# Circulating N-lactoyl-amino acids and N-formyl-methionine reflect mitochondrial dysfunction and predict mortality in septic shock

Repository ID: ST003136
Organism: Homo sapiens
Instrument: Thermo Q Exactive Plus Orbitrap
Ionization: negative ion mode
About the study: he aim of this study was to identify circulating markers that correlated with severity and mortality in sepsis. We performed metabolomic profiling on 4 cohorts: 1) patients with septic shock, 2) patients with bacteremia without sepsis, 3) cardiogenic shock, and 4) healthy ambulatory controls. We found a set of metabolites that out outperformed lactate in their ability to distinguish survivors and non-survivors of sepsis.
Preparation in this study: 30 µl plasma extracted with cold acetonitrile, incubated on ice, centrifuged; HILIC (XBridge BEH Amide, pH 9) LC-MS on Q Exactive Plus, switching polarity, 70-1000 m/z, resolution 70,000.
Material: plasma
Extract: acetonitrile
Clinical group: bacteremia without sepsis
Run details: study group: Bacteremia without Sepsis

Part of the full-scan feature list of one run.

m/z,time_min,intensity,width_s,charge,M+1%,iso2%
248.065,5.62,3.8e5,4,-,-,-
196.926,5.62,2.5e5,9,-,-,-
350.870,5.62,2.1e5,9,-,-,-
492.837,5.62,9.7e4,7,-,-,-
254.891,5.62,8.8e4,18,-,-,-
312.823,5.62,5.4e4,9,-,-,-
134.036,5.62,3.7e4,6,-,-,-
116.960,5.64,5.9e5,7,-,-,-
150.023,5.64,3.7e5,8,-,-,-
160.949,5.64,3.2e5,7,-,-,-
286.060,5.64,2.3e5,5,-,-,-
129.019,5.64,2.2e5,7,-,-,-
72.993,5.64,2.1e5,7,-,-,-
95.986,5.64,1.8e5,7,-,-,-
292.081,5.64,1.7e5,5,-,-,-
147.030,5.64,1.0e5,7,-,-,-
177.041,5.64,9.3e4,7,-,-,-
76.970,5.64,8.8e4,6,-,-,-
145.062,5.64,8.7e4,7,-,-,-
352.868,5.64,6.8e4,18,-,-,-
353.157,5.64,5.4e4,5,-,-,-
132.020,5.64,5.4e4,6,-,-,-
255.110,5.64,5.3e4,5,-,-,-
134.047,5.64,5.1e4,8,-,-,-
87.020,5.64,4.9e4,7,-,-,-
92.975,5.64,4.9e4,6,-,-,-
126.905,5.64,4.8e4,6,-,-,-
159.030,5.64,4.7e4,5,-,-,-
118.958,5.64,3.6e4,5,-,-,-
218.007,5.66,8.2e5,5,-,-,-
156.007,5.66,7.9e5,5,-,-,-
199.001,5.66,7.0e5,5,-,-,-
174.017,5.66,5.9e5,5,-,-,-
327.153,5.66,5.4e5,6,-,-,-
117.019,5.66,5.0e5,5,-,-,-
212.160,5.66,4.2e5,5,-,-,-
236.861,5.66,3.9e5,7,-,-,-
318.096,5.66,3.8e5,5,-,-,-
120.055,5.66,3.3e5,5,-,-,-
105.019,5.66,3.0e5,6,-,-,-
203.104,5.66,2.6e5,5,-,-,-
197.033,5.66,2.3e5,5,-,-,-
91.030,5.66,2.2e5,7,-,-,-
253.984,5.66,2.0e5,5,-,-,-
119.048,5.66,1.9e5,5,-,-,-
72.970,5.66,1.0e5,8,-,-,-
90.010,5.66,8.9e4,26,-,-,-
84.009,5.66,7.5e4,8,-,-,-
106.041,5.66,6.6e4,8,-,-,-
530.792,5.66,6.1e4,5,-,-,-
159.066,5.66,6.0e4,5,-,-,-
150.056,5.66,5.3e4,7,-,-,-
110.025,5.66,4.3e4,7,-,-,-
112.040,5.68,5.0e4,8,-,-,-
196.983,5.70,6.3e5,5,-,-,-
99.045,5.70,7.2e4,5,-,-,-
442.993,5.72,7.6e5,9,-,-,-
426.961,5.72,3.8e5,7,-,-,-
754.974,5.74,3.4e5,8,-,-,-
255.056,5.74,3.2e5,6,-,-,-
487.003,5.74,2.7e5,9,-,-,-
664.983,5.74,2.2e5,8,-,-,-
731.013,5.76,8.3e5,8,1,21,-
650.053,5.76,7.5e5,6,-,-,-
116.972,5.76,6.7e5,36,-,-,-
566.043,5.76,4.6e5,5,-,-,-
171.028,5.76,3.2e5,17,-,-,-
732.056,5.76,3.0e5,5,-,-,-
198.027,5.76,2.9e5,5,-,-,-
97.027,5.76,2.8e5,5,-,-,-
127.997,5.78,6.9e5,18,-,-,-
304.848,5.78,4.2e5,16,-,-,-
686.017,5.78,4.1e5,10,-,-,-
386.993,5.78,3.2e5,22,-,-,-
674.013,5.78,2.5e5,6,-,-,-
117.259,5.78,1.9e5,31,-,-,-
387.006,5.80,5.6e5,16,-,-,-
486.007,5.80,4.1e5,9,-,-,-
79.451,5.80,4.1e5,7,-,-,-
469.001,5.80,3.3e5,11,-,-,-
305.052,5.80,3.3e5,7,-,-,-
891.024,5.80,3.1e5,8,-,-,-
962.050,5.80,3.0e5,17,-,-,-
616.998,5.80,2.9e5,6,-,-,-
932.025,5.80,2.6e5,6,-,-,-
836.976,5.80,2.5e5,6,-,-,-
140.108,5.80,2.0e5,7,-,-,-
623.981,5.80,1.8e5,10,-,-,-
108.007,5.80,1.2e5,7,-,-,-
455.014,5.82,8.5e5,33,-,-,-
70.340,5.82,8.0e5,16,-,-,-
717.043,5.82,7.6e5,9,-,-,-
862.002,5.82,5.7e5,7,-,-,-
698.500,5.82,4.4e5,13,-,-,-
914.985,5.82,3.5e5,10,-,-,-
106.986,5.82,3.1e5,36,-,-,-
780.502,5.82,3.0e5,6,-,-,-
850.024,5.82,2.7e5,14,2,90,-
280.979,5.82,2.4e5,14,-,-,-
73.002,5.82,2.2e5,7,-,-,-
